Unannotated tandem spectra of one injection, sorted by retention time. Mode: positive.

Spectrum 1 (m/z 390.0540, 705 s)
peak mass Relative
1 88.1119 42
2 112.0969 27
3 149.0222 37
4 167.0291 46
5 276.8898 25
6 276.9043 21
7 279.1629 21
8 294.9099 46
9 312.9189 27
10 312.9388 22
11 327.0208 41
12 329.8953 69
13 329.9465 69
14 348.9930 45
15 355.0680 100
16 357.0612 29
17 373.1707 49
18 390.0538 25

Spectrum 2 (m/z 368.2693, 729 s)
peak mass Relative
1 88.1127 100
2 89.1159 46
3 90.1198 7
4 199.9636 5
5 323.3148 4
6 368.2648 72

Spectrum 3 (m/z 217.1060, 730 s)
peak mass Relative
1 54.9862 1
2 98.9758 36
3 115.9582 4
4 116.1422 2
5 127.0781 2
6 133.9751 1
7 135.0047 2
8 156.9271 1
9 157.0235 2
10 157.1102 1
11 158.0129 35
12 158.9982 2
13 173.0784 4
14 175.9622 3
15 175.9830 3
16 185.1231 1
17 200.1052 1
18 217.1059 100

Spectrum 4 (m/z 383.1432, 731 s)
peak mass Relative
1 301.1397 100
2 383.1439 12

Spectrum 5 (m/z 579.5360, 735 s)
peak mass Relative
1 301.1406 100
2 579.5305 13

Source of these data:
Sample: method: positive mode QTOF; run type: standard; material: lipid standards
Data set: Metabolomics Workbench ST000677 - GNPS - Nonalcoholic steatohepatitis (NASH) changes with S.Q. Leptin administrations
